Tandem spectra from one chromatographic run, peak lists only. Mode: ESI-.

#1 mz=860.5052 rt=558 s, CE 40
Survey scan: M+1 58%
465.2810	6
464.2773	94
395.2181	21
267.2328	100
253.2196	5
227.2014	46
196.0368	8
152.9949	4
140.0106	8
78.9576	20

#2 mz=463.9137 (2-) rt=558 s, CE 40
267.2329	100
196.0372	8
140.0107	4
78.9577	8

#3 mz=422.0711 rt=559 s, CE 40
254.2205	49
253.2175	100
185.0211	3
167.0105	12
110.9840	8
78.9578	10

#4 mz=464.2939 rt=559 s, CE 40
267.2329	100
196.0372	8
140.0105	4
78.9578	15

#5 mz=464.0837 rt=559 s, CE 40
267.2330	100
218.2779	3
196.0374	9
140.0107	5
78.9578	16

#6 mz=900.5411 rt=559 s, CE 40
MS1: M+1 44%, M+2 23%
479.2971	5
478.2935	100
464.2804	4
421.2355	52
281.2479	23
267.2327	96
253.2170	64
210.0528	7
110.9839	5
78.9578	22

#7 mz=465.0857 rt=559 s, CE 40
268.2363	100
267.2329	93
196.0373	13
152.9947	3
140.0106	12
78.9578	54

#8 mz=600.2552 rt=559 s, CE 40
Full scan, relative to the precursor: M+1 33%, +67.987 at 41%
532.2673	15
464.2778	50
268.2365	9
267.2654	4
267.2328	100
196.0370	11
152.9950	6
140.0105	5
112.9844	3
78.9577	16

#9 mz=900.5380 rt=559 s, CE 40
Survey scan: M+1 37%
478.2930	100
421.2358	49
281.2484	34
267.2327	96
253.2169	72
218.0489	6
218.0213	10
210.0527	7
167.0106	6
78.9577	25

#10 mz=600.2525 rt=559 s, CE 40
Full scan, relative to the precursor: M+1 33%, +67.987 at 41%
532.2652	17
464.2777	53
268.2361	11
267.2327	100
255.2320	4
217.7809	7
214.0484	4
196.0371	13
152.9948	8
78.9577	17

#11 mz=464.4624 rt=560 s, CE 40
268.2367	5
267.2330	100
196.0373	9
140.0107	5
78.9578	15

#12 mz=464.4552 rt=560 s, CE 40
268.2361	7
267.2336	100
196.0373	9
140.0106	4
78.9578	13

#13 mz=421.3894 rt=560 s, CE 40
254.2203	5
253.2173	100
167.0105	10
110.9840	8
78.9578	11

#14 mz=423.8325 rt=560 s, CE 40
256.2261	6
255.2235	100
254.2205	48
253.2171	56
227.2010	5
169.0148	6
168.0140	4
167.0104	9
110.9840	11
78.9578	18

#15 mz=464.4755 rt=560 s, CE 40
268.2360	5
267.2334	100
196.0373	9
140.0106	5
78.9578	13

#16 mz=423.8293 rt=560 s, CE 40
256.2258	7
255.2233	100
254.2204	52
253.2171	60
227.2010	7
169.0149	6
168.0141	4
167.0106	10
110.9839	11
78.9578	18

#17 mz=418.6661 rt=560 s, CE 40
378.9897	100
376.0607	91
173.0722	75
80.9107	99
78.9574	88

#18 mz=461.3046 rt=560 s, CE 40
356.1661	40
338.0822	13
314.0890	14
267.2318	22
224.8640	15
224.8412	18
140.0107	29
139.0023	36
96.9686	100
78.9577	82

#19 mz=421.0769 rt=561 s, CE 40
253.2172	100
167.0105	10
110.9840	8
78.9578	11

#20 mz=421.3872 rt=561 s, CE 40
254.2203	6
253.2172	100
167.0104	10
110.9839	7
78.9578	10

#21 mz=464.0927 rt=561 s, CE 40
267.2330	100
196.0372	8
140.0107	4
78.9578	12

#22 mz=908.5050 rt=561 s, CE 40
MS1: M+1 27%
908.5027	10
464.2776	78
421.2354	36
267.2327	100
253.2170	57
218.1235	11
196.0372	9
167.0106	6
140.0107	6
78.9578	25

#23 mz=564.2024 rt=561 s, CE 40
564.2051	35
267.2328	100
196.8942	15
179.8912	10
178.8834	10
152.9947	66
141.9586	7
115.9193	6
99.9245	7
78.9578	58

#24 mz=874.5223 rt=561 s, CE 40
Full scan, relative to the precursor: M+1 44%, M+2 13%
452.2780	86
421.2356	36
255.2327	100
253.2169	47
196.0373	9
167.0105	5
140.0104	5
110.9838	3
78.9578	17

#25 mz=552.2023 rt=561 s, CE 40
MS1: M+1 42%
552.2035	75
516.1824	13
255.2327	29
196.8939	31
179.8913	19
178.8832	21
152.9948	60
115.9195	13
99.9246	13
78.9578	100

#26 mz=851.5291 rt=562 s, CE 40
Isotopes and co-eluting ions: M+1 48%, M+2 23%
579.5770	3
422.2411	4
421.3008	4
421.2357	83
254.2217	4
253.2169	100
224.8570	3
167.0105	9
110.9839	7
78.9580	11

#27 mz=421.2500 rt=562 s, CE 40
254.2204	3
253.2172	100
167.0105	10
110.9840	8
78.9578	12

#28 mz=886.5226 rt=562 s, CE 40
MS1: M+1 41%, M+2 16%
465.2809	4
464.2773	82
421.2354	30
268.2356	3
267.2327	100
253.2169	40
196.0372	8
167.0103	4
140.0104	3
78.9577	18

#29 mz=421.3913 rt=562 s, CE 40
254.2208	5
253.2173	100
167.0104	9
110.9840	7
78.9578	9

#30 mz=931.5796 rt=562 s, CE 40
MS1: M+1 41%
478.2933	71
465.2822	7
452.2777	62
281.2481	100
267.2325	13
255.2324	79
253.2170	10
196.0373	10
140.0110	7
78.9578	20

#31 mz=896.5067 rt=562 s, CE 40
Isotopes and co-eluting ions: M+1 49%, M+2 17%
896.5053	10
452.2778	81
421.2356	39
255.2327	100
253.2170	68
217.8002	8
196.0373	9
167.0110	5
110.9840	6
78.9578	24

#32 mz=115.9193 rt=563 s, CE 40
115.9196	100
100.9244	1
99.9245	33

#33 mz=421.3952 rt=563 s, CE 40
254.2202	5
253.2173	100
167.0104	10
110.9840	8
78.9578	10

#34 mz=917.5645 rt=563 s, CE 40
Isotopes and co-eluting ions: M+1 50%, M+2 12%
465.2780	5
464.2773	89
453.2789	4
452.2779	81
268.2355	5
267.2327	100
255.2326	86
196.0373	15
140.0107	9
78.9577	25

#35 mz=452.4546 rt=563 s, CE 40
256.2361	7
255.2330	100
196.0374	9
140.0106	5
78.9578	15

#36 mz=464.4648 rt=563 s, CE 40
268.2359	5
267.2329	100
196.0373	8
140.0106	5
78.9578	13

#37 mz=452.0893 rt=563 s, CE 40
256.2359	4
255.2329	100
196.0373	9
140.0106	4
78.9578	12

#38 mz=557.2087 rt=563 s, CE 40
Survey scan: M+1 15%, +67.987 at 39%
489.2214	27
421.2353	54
253.2169	100
253.1857	3
185.0215	3
167.0100	17
152.9954	5
112.9845	4
110.9836	7
78.9579	15

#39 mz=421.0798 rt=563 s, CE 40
254.2202	5
253.2172	100
167.0104	10
110.9839	7
78.9578	9

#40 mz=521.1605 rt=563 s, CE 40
521.1609	96
453.2812	92
256.2360	100
255.2325	46
196.8939	30
193.9069	37
179.8910	32
178.8838	22
112.9844	31
78.9578	80

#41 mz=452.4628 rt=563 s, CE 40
256.2359	5
255.2328	100
196.0372	8
140.0107	4
78.9578	15

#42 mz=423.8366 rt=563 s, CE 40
256.2260	6
255.2234	100
254.2204	49
253.2170	56
227.2007	7
169.0143	6
168.0140	4
167.0105	9
110.9838	11
78.9578	19

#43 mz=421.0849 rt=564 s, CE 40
254.2207	3
253.2172	100
167.0105	9
110.9840	8
78.9578	10

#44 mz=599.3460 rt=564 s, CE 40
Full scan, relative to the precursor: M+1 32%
599.3471	65
464.2784	3
331.1067	5
268.2358	5
267.2328	100
218.8261	4
152.9947	40
78.9578	29

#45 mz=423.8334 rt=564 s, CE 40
256.2257	7
255.2233	100
254.2203	52
253.2170	58
227.2012	9
218.2139	5
169.0148	6
167.0104	9
110.9839	12
78.9577	19

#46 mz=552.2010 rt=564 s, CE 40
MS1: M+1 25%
552.2039	82
255.2324	25
217.9630	22
196.8938	31
179.8916	16
178.8833	18
152.9946	59
141.9592	13
115.9195	12
78.9578	100

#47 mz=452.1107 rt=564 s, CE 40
255.2330	100
196.0373	9
140.0107	4
78.9578	13

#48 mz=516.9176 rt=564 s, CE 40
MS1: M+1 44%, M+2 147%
267.2325	25
227.2026	21
218.8635	35
218.8417	58
218.8209	38
218.7932	16
218.2059	16
218.1753	16
218.1431	100
218.1124	27

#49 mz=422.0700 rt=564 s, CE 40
254.2207	40
253.2177	100
185.0214	3
167.0106	12
110.9841	7
78.9578	8

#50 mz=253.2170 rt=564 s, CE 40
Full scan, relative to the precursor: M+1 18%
253.2172	100
221.8283	1

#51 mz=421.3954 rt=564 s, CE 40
254.2203	8
253.2172	100
167.0105	10
110.9840	8
78.9577	9

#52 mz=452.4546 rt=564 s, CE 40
256.2360	5
255.2328	100
196.0372	9
140.0106	5
78.9578	13

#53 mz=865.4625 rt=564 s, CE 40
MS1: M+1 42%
865.4589	6
421.2356	66
254.2206	3
253.2170	100
185.0212	3
167.0103	10
110.9839	10
78.9577	13

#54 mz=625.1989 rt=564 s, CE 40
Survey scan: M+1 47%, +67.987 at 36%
489.2217	26
421.2357	52
267.2322	6
253.2167	100
253.1864	4
218.1856	23
167.0104	14
112.9844	17
110.9843	8
78.9578	15

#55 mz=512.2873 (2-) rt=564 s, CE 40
757.3499	10
512.2929	41
268.2352	8
267.2329	100
255.2325	14
253.2167	15
217.6043	48
217.5778	13
152.9948	38
78.9577	18

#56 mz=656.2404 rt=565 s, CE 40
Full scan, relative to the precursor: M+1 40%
520.2648	15
452.2765	48
255.2326	100
248.9604	13
218.8667	25
218.8457	23
218.8262	14
196.0379	13
112.9843	42
78.9580	24

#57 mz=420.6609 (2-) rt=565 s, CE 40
253.2171	100
167.0104	10
110.9840	9
78.9577	9

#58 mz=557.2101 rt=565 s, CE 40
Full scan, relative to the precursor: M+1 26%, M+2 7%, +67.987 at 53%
489.2215	28
421.2361	60
255.2322	3
254.2211	3
253.2171	100
167.0104	17
112.9844	6
110.9839	9
78.9578	14

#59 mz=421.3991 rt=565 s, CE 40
254.2206	5
253.2174	100
167.0105	10
110.9840	8
78.9578	10

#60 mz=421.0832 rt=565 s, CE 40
253.2173	100
167.0106	10
110.9841	7
78.9578	9

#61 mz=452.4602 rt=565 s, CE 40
256.2360	5
255.2330	100
196.0372	8
140.0107	5
78.9578	13

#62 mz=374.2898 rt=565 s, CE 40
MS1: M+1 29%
315.5300	46
307.3386	48
303.4634	61
303.4320	73
145.7267	46
107.8414	41
102.9558	100
98.3967	43
86.5839	50
56.6634	45

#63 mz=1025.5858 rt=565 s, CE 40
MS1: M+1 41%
1025.5892	27
993.5677	7
560.2975	28
547.0179	4
268.2369	4
267.2331	55
253.2172	9
152.9948	100
96.9684	7
78.9578	73

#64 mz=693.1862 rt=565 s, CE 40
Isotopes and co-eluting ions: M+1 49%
489.2248	50
421.2329	39
253.2172	100
218.8672	12
218.8458	22
218.8254	18
218.8052	8
167.0100	24
112.9846	40
78.9577	19

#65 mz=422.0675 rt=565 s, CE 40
254.2206	43
253.2176	100
167.0106	13
110.9841	10
78.9578	11

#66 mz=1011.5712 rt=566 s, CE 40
1011.5726	34
603.3436	3
560.3015	15
546.2842	21
267.2329	25
253.2171	29
152.9948	100
140.0105	3
96.9684	5
78.9579	75

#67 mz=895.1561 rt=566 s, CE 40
591.3924	11
452.2784	10
421.2349	87
259.1486	9
255.2325	17
253.2175	100
223.7559	22
151.8539	10
120.9895	9
78.9578	14

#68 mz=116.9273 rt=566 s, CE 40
116.9277	100
100.9247	4
99.9246	19

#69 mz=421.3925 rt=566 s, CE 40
254.2207	5
253.2174	100
167.0106	10
110.9841	9
78.9578	11

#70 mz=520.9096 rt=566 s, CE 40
453.2823	10
452.2782	65
256.2366	11
255.2328	100
248.9596	9
196.0377	9
193.9070	6
179.8908	6
112.9843	21
78.9578	26

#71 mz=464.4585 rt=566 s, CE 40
268.2363	4
267.2332	100
196.0373	8
140.0107	4
78.9578	13

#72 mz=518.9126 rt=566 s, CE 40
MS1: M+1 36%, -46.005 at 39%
452.2809	34
450.2672	21
268.2368	13
267.2334	63
255.2336	31
253.2168	80
217.8456	45
217.8190	100
152.9949	37
78.9578	55

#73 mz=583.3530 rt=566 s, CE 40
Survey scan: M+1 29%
583.3538	36
310.9304	6
267.2330	100
242.9429	6
217.8478	5
217.8087	9
174.9554	15
152.9949	20
146.9602	9
78.9578	22

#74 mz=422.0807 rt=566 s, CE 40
254.2205	48
253.2173	100
185.0211	3
167.0105	13
110.9840	8
78.9578	10

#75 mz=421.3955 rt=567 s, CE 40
254.2204	4
253.2173	100
167.0105	10
110.9840	8
78.9578	11

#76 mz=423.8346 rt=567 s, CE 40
256.2261	6
255.2233	100
254.2205	51
253.2170	58
227.2009	15
217.9986	7
169.0148	7
167.0105	10
110.9839	11
78.9577	20

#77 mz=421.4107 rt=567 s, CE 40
254.2200	4
253.2172	100
167.0104	9
110.9840	8
78.9578	11

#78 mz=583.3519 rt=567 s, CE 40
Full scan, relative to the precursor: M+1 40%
583.3536	31
267.2328	100
242.9433	21
218.8328	12
217.8461	12
217.8088	22
174.9547	34
152.9946	33
146.9600	16
78.9578	28

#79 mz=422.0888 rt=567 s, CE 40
254.2205	74
253.2172	100
185.0213	4
167.0105	14
110.9840	11
78.9578	14

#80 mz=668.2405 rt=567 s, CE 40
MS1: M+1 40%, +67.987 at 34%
590.6843	7
532.2609	23
464.2758	47
267.2327	100
196.0358	12
152.9944	21
115.9194	20
112.9844	18
78.9577	21
56.0527	7

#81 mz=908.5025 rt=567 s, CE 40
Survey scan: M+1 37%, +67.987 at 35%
908.5051	10
464.2775	77
421.2339	37
267.2324	100
254.2213	4
253.2168	56
196.0374	12
167.0104	7
140.0107	6
78.9578	27

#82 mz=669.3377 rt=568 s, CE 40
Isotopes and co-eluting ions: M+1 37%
669.3414	48
465.2803	14
464.2842	8
401.0951	8
268.2365	18
267.2339	37
224.8633	9
224.8407	12
152.9947	100
78.9578	79

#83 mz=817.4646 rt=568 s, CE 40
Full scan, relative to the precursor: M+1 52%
694.5665	14
659.0935	17
510.1440	15
421.2362	77
395.2218	49
253.2169	100
227.2018	77
218.2598	41
152.9951	30
78.9580	17

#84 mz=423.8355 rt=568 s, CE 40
256.2259	5
255.2235	100
254.2207	50
253.2171	57
227.2012	15
169.0147	6
168.0136	4
167.0105	10
110.9840	11
78.9579	18

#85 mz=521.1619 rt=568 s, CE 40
521.1615	51
453.2802	14
256.2361	18
248.9603	43
218.0443	30
196.8945	20
193.9072	18
179.8921	17
112.9844	100
78.9578	42

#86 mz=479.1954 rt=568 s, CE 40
282.2521	100
281.2486	48
253.2169	6
78.9579	8

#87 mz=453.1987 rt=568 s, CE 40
453.2029	25
256.2363	100
255.2328	38
248.9599	11
223.1503	4
196.0374	9
180.9725	7
140.0110	4
112.9845	34
78.9578	19

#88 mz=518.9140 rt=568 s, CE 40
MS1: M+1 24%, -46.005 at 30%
450.2676	55
267.2333	77
254.2211	18
253.2167	83
218.2560	21
218.1621	22
218.1263	100
152.9954	50
138.0903	19
78.9579	71

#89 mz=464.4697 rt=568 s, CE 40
268.2359	5
267.2330	100
196.0372	7
140.0107	4
78.9578	13

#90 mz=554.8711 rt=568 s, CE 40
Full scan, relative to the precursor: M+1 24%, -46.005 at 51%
505.5989	19
453.1484	22
389.1740	22
267.2325	87
253.2170	32
248.0953	19
152.9947	86
110.9750	100
78.9575	81
63.0236	17

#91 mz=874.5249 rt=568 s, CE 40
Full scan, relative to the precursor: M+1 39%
694.7205	11
452.2781	78
421.2366	35
416.7425	9
281.2485	14
255.2330	100
253.2166	44
152.9946	13
112.0255	10
78.9578	35

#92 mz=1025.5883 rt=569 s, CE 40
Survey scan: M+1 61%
1025.5803	22
993.5726	6
560.2982	24
267.2326	62
253.2178	9
217.8795	42
152.9947	100
140.0104	4
96.9684	8
78.9578	89

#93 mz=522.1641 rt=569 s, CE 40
522.1594	34
464.2795	18
421.2358	33
267.2326	48
248.9592	13
224.8532	9
218.1180	30
152.9947	100
112.9844	26
78.9577	78

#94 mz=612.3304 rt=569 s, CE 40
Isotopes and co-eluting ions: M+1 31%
612.3309	4
465.2777	4
464.2778	67
268.2368	4
267.2328	100
217.9950	10
196.0373	10
152.9950	6
140.0105	5
78.9577	15

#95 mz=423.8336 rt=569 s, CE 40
255.2233	100
254.2204	50
253.2170	61
227.2009	20
169.0145	6
168.0138	5
167.0106	10
152.9950	6
110.9840	10
78.9577	23

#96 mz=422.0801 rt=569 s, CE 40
254.2206	66
253.2173	100
185.0211	3
167.0104	13
152.9947	7
110.9840	11
78.9578	14

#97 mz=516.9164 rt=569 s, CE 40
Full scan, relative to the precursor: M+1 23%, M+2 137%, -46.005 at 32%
267.2364	23
253.2171	24
227.2026	22
218.2715	73
218.2420	25
218.1813	37
218.1470	100
218.1126	39
78.9576	29

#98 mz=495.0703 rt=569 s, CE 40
267.2330	100
152.9947	11
78.9578	4

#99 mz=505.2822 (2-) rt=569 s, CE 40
505.2824	53
373.1474	19
267.2329	79
253.2166	100
218.2327	15
218.1914	14
167.0102	22
152.9949	52
110.9840	13
78.9578	52

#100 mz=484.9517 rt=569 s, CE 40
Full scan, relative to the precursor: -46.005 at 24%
295.2031	60
225.1249	55
152.9951	82
78.9578	100

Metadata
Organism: Edwardsiella tarda
MS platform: Agilent 6470A
Preparation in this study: Cells grown in M9 with or without Arg for 5 h, quenched in cold methanol, extracted with methanol, dried, redissolved in 80% methanol; Vanquish UHPLC with C18 column, Orbitrap MS, Compound Discoverer.
This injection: material: Bacterial cells; medium: M9 minimal medium; strain: ATCC 15947; treatment: control (no arginine); time: 5 h
Dataset: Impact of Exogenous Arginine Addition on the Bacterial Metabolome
